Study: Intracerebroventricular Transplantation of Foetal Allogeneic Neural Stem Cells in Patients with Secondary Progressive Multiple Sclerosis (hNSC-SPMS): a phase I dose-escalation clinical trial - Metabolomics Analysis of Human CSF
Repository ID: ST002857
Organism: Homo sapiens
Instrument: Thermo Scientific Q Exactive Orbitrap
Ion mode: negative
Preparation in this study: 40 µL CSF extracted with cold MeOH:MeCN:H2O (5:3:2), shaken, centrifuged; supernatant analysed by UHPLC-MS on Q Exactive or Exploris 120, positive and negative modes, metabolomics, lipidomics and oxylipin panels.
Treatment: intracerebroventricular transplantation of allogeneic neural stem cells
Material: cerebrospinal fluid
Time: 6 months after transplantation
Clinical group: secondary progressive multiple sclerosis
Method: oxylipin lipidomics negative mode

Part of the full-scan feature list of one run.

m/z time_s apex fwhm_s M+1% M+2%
249.9781 274 3.7e4 18 - -
485.0204 274 3.5e4 2 - -
112.0391 274 2.3e4 18 - -
116.9196 274 3.1e4 19 - -
407.2572 274 1.6e5 2 23 32
289.9370 274 3.3e4 19 - -
405.0351 274 3.1e4 4 - -
179.0557 274 2.8e4 2 - -
431.3168 274 2.1e4 2 - -
411.2698 275 2.9e4 3 - -
409.2729 275 8.7e4 3 - -
305.1761 276 2.1e5 8 20 -
192.9282 276 2.5e4 17 - -
373.1633 276 2.4e4 5 - -
503.2866 276 3.5e4 2 - -
307.0473 276 3.2e4 6 - -
233.0281 276 3.1e4 4 - -
159.1017 276 2.5e4 19 - -
291.0163 276 2.3e4 4 - -
564.3580 276 2.1e4 3 - -
300.0434 277 9.3e4 3 - -
316.0571 277 7.0e4 3 - -
425.0713 277 5.5e4 3 24 -
588.3312 277 5.2e4 2 32 -
301.0409 277 3.3e4 3 - -
365.0348 277 2.9e4 2 - -
315.0581 277 3.2e5 3 - -
243.1965 277 8.5e4 3 18 -
317.0544 277 4.2e4 3 - -
524.2786 277 2.8e4 2 - -
199.1698 277 2.2e4 5 - -
479.0177 278 4.6e4 2 42 27
434.0122 278 2.4e4 6 - -
270.2157 278 2.4e4 18 - -
323.1901 278 7.8e4 2 - -
403.1771 278 5.7e4 3 18 -
159.0086 278 2.2e4 4 - -
645.0662 278 2.5e5 2 50 38
667.0486 278 1.3e5 3 54 39
418.9584 278 1.1e5 2 36 20
689.0929 278 7.8e4 3 61 31
759.0439 278 6.8e4 3 68 52
576.9977 278 4.4e4 2 49 -
662.0562 278 4.0e4 2 53 43
227.2013 278 3.8e4 4 - -
581.0498 278 3.3e4 3 58 -
713.0531 278 3.2e4 3 55 -
683.0930 278 3.0e4 2 - -
735.0352 278 2.3e4 2 - -
569.0679 278 2.1e4 3 - -
168.1021 278 2.1e4 19 - -
205.1593 279 7.1e4 2 - -
564.3311 280 8.6e4 2 30 -
499.0723 280 4.7e4 4 50 -
169.0973 280 2.4e4 19 - -
573.0910 280 1.8e5 2 48 60
282.9952 280 1.5e5 5 - -
283.2645 280 5.7e4 23 - -
403.0923 280 5.2e4 2 - -
379.1892 280 4.6e4 2 - -
283.9944 280 2.7e4 4 - -
449.0977 280 2.3e4 2 - -
165.0657 280 2.2e4 11 - -
149.0958 280 2.2e4 2 - -
583.1198 280 3.0e5 2 45 34
241.0389 280 2.1e5 2 - -
537.1145 280 5.3e4 2 47 32
317.0371 280 5.0e4 3 - -
627.1468 280 4.0e4 2 52 -
399.2753 280 3.8e4 2 - -
242.0378 280 2.6e4 3 - -
243.0357 280 2.3e4 2 - -
393.1721 281 1.7e5 8 25 -
383.1431 281 4.1e4 8 - -
527.0208 281 4.6e4 3 47 34
187.1333 281 2.7e4 18 - -
461.1589 281 2.6e4 7 - -
500.2788 281 2.2e4 1 - -
467.1239 281 2.0e4 8 - -
436.9706 281 1.9e4 2 - -
495.0492 282 2.8e5 2 33 23
299.2593 282 1.7e5 3 20 -
449.0436 282 8.0e4 3 37 20
485.0202 282 5.5e4 2 35 53
367.2453 282 2.7e4 7 - -
328.1837 282 2.5e4 7 - -
361.1669 282 4.5e4 3 - -
367.2163 282 5.1e4 2 19 -
653.3019 282 4.0e4 3 38 -
259.1190 282 3.7e4 3 - -
389.0411 283 6.9e4 6 19 -
291.2003 283 5.7e4 3 - -
483.0410 283 4.4e4 3 36 50
493.0699 283 1.7e5 3 40 25
450.0621 283 4.3e4 3 - -
327.2543 284 2.8e4 3 - -
499.0723 284 4.9e4 3 40 57
411.2424 284 2.4e4 3 - -
509.1006 285 2.7e4 3 - -
379.1436 285 3.1e4 3 - -
115.9194 285 2.2e5 20 - -
333.1381 285 3.5e4 4 - -
451.0230 285 3.1e4 2 - -
559.0392 285 2.9e4 4 49 -
569.0676 285 2.5e4 2 - -
295.0318 285 2.1e4 2 - -
271.2281 286 1.1e5 3 18 -
525.0411 286 7.3e4 3 47 37
571.0468 286 2.1e4 2 - -
434.9910 286 2.0e4 2 - -
659.1184 287 1.3e5 2 53 40
649.0892 287 4.7e4 2 53 58
595.1006 287 2.2e4 2 - -
583.0290 287 2.9e4 2 54 -
493.1241 287 1.7e5 2 43 22
387.0976 287 9.5e4 2 - -
339.2905 287 8.8e4 2 - -
685.1158 287 8.0e4 1 67 37
443.0635 287 4.9e4 1 - -
477.0747 287 3.6e4 1 - -
331.0528 288 2.7e5 2 - -
313.0423 288 2.1e5 2 - -
671.4170 288 8.1e4 2 - -
248.9604 288 4.3e4 19 - -
333.0494 288 3.7e4 1 - -
471.0808 288 3.2e4 1 - -
745.1393 288 2.4e4 2 - -
407.0863 288 2.0e5 2 - -
599.0598 288 6.7e4 1 - -
113.0707 288 2.0e5 31 - -
527.0205 288 1.9e5 2 - -
613.0759 289 1.8e5 5 64 -
103.0387 289 1.4e5 38 - -
243.0353 289 2.1e5 3 - -
284.0852 289 1.4e5 3 - -
127.0500 289 1.4e5 3 - -
706.0550 289 1.2e5 3 - -
450.0612 289 9.9e4 2 - -
106.0397 289 9.1e4 2 - -
224.6717 289 2.5e5 3 - -
239.6701 289 2.2e5 3 - -
242.0385 289 2.2e5 2 - -
221.0485 289 2.1e5 3 - -
227.0037 289 2.1e5 3 - -
431.0329 289 1.9e5 2 - -
240.6646 289 1.9e5 3 - -
169.0336 289 1.8e5 3 - -
147.0292 289 1.8e5 3 - -
222.3337 289 1.0e5 2 - -
165.8156 289 9.7e4 2 - -
561.0410 289 7.4e4 5 - -
210.0659 290 3.3e5 3 - -
135.0471 290 2.8e5 3 - -
422.1904 290 2.2e5 4 - -
118.9611 290 2.1e5 2 - -
207.0869 290 1.4e5 3 - -
582.1403 290 1.3e5 3 - -
358.9931 290 1.0e5 4 - -
503.0669 290 2.2e5 2 - -
433.0118 290 1.4e5 4 - -
307.0348 290 1.3e5 4 - -
133.9848 290 8.7e4 3 - -
126.0548 290 7.8e4 17 - -
137.0263 290 2.3e5 3 - -
567.1427 290 1.5e5 1 - -
377.0392 291 2.0e5 3 - -
282.9947 291 1.9e5 3 - -
139.0059 291 1.1e5 1 - -
357.0139 291 2.4e5 3 - -
593.4536 291 1.1e5 3 - -
447.3329 291 7.6e4 2 - -
577.0874 291 5.2e4 2 - -
173.0811 291 5.1e4 5 - -
121.0283 292 6.4e4 26 - -
164.0821 292 5.5e4 4 - -
443.3493 292 5.5e4 2 - -
201.0377 292 5.0e4 5 - -
506.0523 292 4.4e4 3 - -
128.0341 292 3.9e4 11 - -
171.0655 292 3.4e4 2 - -
187.1333 292 3.3e4 5 - -
315.0580 292 2.4e5 2 18 -
423.0741 292 1.6e5 3 32 61
162.8926 292 6.7e4 24 - -
660.0288 292 6.1e4 2 - -
614.0760 292 6.0e4 2 - -
661.0258 292 5.4e4 2 - -
599.0603 292 5.0e4 2 - -
565.1634 292 4.5e4 2 - -
707.0562 292 3.9e4 1 - -
145.0859 292 3.3e4 16 - -
158.8922 292 2.5e4 13 - -
168.0188 292 2.4e4 2 - -
117.0544 293 1.4e5 46 - -
301.0233 293 1.2e5 7 - -
391.0733 293 9.3e4 5 - -
299.2588 293 9.2e4 2 - -
257.1755 293 7.0e4 3 - -
436.0829 293 6.5e4 8 - -
586.9878 293 5.5e4 2 - -
154.0863 293 4.9e4 25 - -
583.0291 293 4.9e4 2 - -
157.0861 293 4.8e4 25 - -
187.0969 293 4.3e4 25 - -
149.0710 293 4.0e4 24 - -
594.1233 293 3.9e4 19 - -
169.0860 293 2.7e4 2 - -
195.0147 293 2.1e4 2 - -
300.0256 293 1.5e5 5 - -
463.2341 293 6.7e4 25 - -
138.0549 293 3.8e4 5 - -
181.0975 293 3.5e4 6 - -
215.0093 293 3.1e4 24 - -
105.0445 293 2.7e4 23 - -
118.9256 293 2.4e4 2 - -
249.1493 293 5.9e4 3 - -
131.0702 293 3.9e4 24 - -
429.2971 293 3.1e4 4 - -
515.0515 293 2.7e4 2 - -
148.0506 293 2.7e4 14 - -
164.8947 293 2.6e4 23 - -
226.0064 294 2.0e5 2 - -
483.0407 294 1.1e5 2 39 52
730.1791 294 3.4e4 8 - -
146.9224 294 3.4e4 13 - -
509.0643 294 3.2e4 1 - -
192.9282 294 2.7e4 23 - -
463.0592 294 2.3e4 1 - -
439.1528 294 2.3e4 3 - -
129.9746 294 2.2e4 13 - -
569.0677 294 2.0e4 3 - -
337.2058 294 1.4e5 2 - -
218.9822 294 4.6e4 13 - -
185.0812 294 2.1e4 23 - -
229.1441 294 2.1e4 17 - -
110.0234 294 2.1e4 3 - -
657.1585 294 3.9e4 14 - -
242.9432 294 2.4e4 12 - -
216.1237 295 2.8e4 24 - -
597.0813 295 1.8e5 2 56 33
566.3466 295 4.8e4 2 28 -
425.0541 295 2.9e4 12 - -
416.9809 295 2.2e4 1 - -
584.1393 295 2.0e4 11 - -
467.1236 295 6.0e4 5 48 26
407.1875 296 1.2e5 6 21 -
369.3010 296 6.1e4 3 - -
445.3173 296 4.3e4 5 - -
159.8929 296 4.3e4 25 - -
108.0442 296 3.0e4 24 - -
397.1587 296 2.8e4 4 - -
503.0668 296 2.4e4 2 - -
151.0867 296 2.0e4 3 - -
302.0050 296 5.8e4 2 - -
491.0901 296 4.5e4 2 41 -
156.8939 296 3.4e4 14 - -
520.3858 296 2.8e4 3 - -
509.1007 297 3.2e5 2 36 26
499.0722 297 2.9e5 3 40 57
301.0058 297 2.8e5 2 - -
645.0661 297 2.4e5 2 51 38
419.0510 297 2.2e5 3 29 19
441.0328 297 1.7e5 2 27 17
343.0528 297 1.6e5 2 18 -
553.1275 297 1.3e5 3 42 28
347.2441 297 1.3e5 2 18 -
228.9659 297 1.1e5 2 - -
635.0370 297 7.5e4 2 45 76
271.0132 297 7.2e4 2 - -
509.0090 297 5.5e4 3 52 35
608.3185 297 5.2e4 2 - -
480.3093 297 3.7e4 2 - -
526.0910 297 3.5e4 2 - -
689.0930 297 3.4e4 2 - -
530.3022 297 3.3e4 3 - -
347.0115 297 3.2e4 2 - -
667.0474 297 3.0e4 3 - -
418.9583 297 2.8e4 2 - -
713.0539 297 2.8e4 2 - -
303.9888 297 2.7e4 22 - -
134.0348 297 2.6e4 23 - -
567.1427 297 2.5e4 3 - -
337.2152 297 2.2e4 3 - -
409.1362 297 2.1e4 3 - -
341.1957 297 6.4e4 9 - -
341.2698 297 3.1e4 3 - -
583.0291 297 8.0e4 3 52 35
307.1952 298 6.6e4 3 - -
647.1089 298 4.5e4 2 64 78
270.2156 298 2.3e4 11 - -
483.0410 298 1.4e5 3 39 51
381.2319 298 6.0e4 3 23 -
537.0961 298 3.4e4 3 - -
160.8918 299 3.7e4 24 - -
261.1348 299 2.0e4 3 - -
627.4960 299 2.7e4 4 55 -
249.9782 299 2.6e4 22 - -
567.4382 299 3.2e5 4 38 8
635.4257 299 4.7e4 4 44 -
305.2158 300 4.0e4 3 - -
585.4488 300 2.9e4 4 - -
107.0238 300 2.5e4 23 - -
597.0812 300 1.6e5 3 50 33
643.0867 300 6.1e4 2 43 30
165.0658 300 2.4e4 20 - -
423.0742 300 1.5e5 3 33 46
472.3283 300 4.3e4 3 - -
425.2581 300 4.1e4 3 - -
477.1293 300 3.8e4 3 - -
503.0666 300 3.0e4 2 - -
127.0368 300 2.4e4 23 - -
237.0438 300 2.0e4 3 - -
253.0752 300 1.9e4 2 - -
419.0510 301 3.4e5 2 31 19
463.0958 301 3.3e5 2 34 22
343.0528 301 2.9e5 2 16 12
499.0724 301 2.7e5 2 36 59
441.0328 301 2.0e5 2 29 16
228.9659 301 1.8e5 2 - -
271.0133 301 1.1e5 2 - -
553.1274 301 1.0e5 3 42 -
302.0049 301 9.0e4 2 - -
378.2764 301 7.6e4 25 - -
377.0383 301 6.0e4 3 - -
347.0115 301 5.8e4 2 - -
303.0026 301 5.6e4 2 - -
123.0551 301 4.8e4 25 - -
727.4436 301 4.8e4 2 44 -
229.9652 301 3.1e4 2 - -
316.0573 301 3.0e4 6 - -
526.0909 301 2.9e4 2 - -
253.2172 301 2.8e4 19 - -
289.9370 301 2.7e4 23 - -
317.0548 301 2.4e4 7 - -
389.0589 301 2.3e4 2 - -
391.0923 301 2.0e4 2 - -
544.3859 301 1.1e5 3 38 -
224.0322 301 1.1e5 4 - -
505.0519 301 7.3e4 3 44 -
227.2014 301 7.1e4 3 - -
446.1611 301 4.4e4 3 - -
351.2519 301 3.4e4 4 - -
165.0184 301 2.1e4 4 - -
255.2330 302 2.9e5 4 14 -
566.3467 302 2.6e5 3 30 -
226.0065 302 2.2e5 5 8 -
283.2645 302 1.6e5 3 19 -
227.0041 302 1.6e5 6 - -
347.2442 302 1.4e5 2 25 -
593.4540 302 7.8e4 3 39 -
299.2018 302 7.3e4 2 - -
323.2206 302 5.5e4 3 - -
337.2153 302 5.5e4 2 - -
634.3347 302 3.2e4 2 - -
452.2786 302 3.0e4 2 - -
281.2489 302 2.9e4 4 - -
512.2372 302 2.8e4 13 - -
432.0332 302 2.7e4 5 - -
556.3185 302 2.2e4 2 - -
551.1119 302 2.1e4 9 - -
227.1286 302 2.0e4 10 - -
451.0590 302 4.2e4 6 - -
316.9481 302 3.0e4 12 - -
208.9758 302 2.7e4 9 - -
233.0281 302 2.7e4 3 - -
429.2858 302 2.6e4 6 - -
647.1101 302 2.9e5 2 52 70
613.0750 302 7.0e4 3 53 44
307.0474 302 6.4e4 3 - -
653.4067 302 6.4e4 3 47 -
674.1291 302 3.3e4 2 64 -
393.1050 302 2.3e4 5 - -
701.1660 302 2.3e4 2 - -
509.1006 303 1.2e5 4 42 27
159.0086 303 3.5e4 3 - -
356.1869 303 3.0e4 2 - -
291.0163 303 2.8e4 3 - -
215.0923 303 2.1e4 11 - -
523.0624 303 3.0e5 3 45 31
569.0678 303 1.3e5 3 46 36
433.0120 303 6.0e4 5 33 24
127.0865 303 2.3e4 23 - -
451.0230 303 2.2e4 3 - -
241.1193 303 2.1e4 23 - -
559.0391 303 5.9e4 3 40 49
342.2651 303 3.4e4 2 - -
311.0631 303 1.9e4 2 - -
375.0250 304 6.7e4 15 28 -
161.8932 304 2.1e4 23 - -
507.0308 304 6.8e4 10 41 21
537.0958 305 5.4e4 4 51 -
486.0381 305 2.8e4 5 - -
502.3752 305 4.4e4 2 - -
165.2614 305 2.8e4 4 - -
531.3175 305 1.0e5 3 27 -
238.6718 305 2.3e4 2 - -
234.9214 306 2.7e4 2 - -
317.0187 306 2.6e4 3 - -
347.0113 306 3.3e5 2 14 11
232.9244 306 3.0e5 2 - -
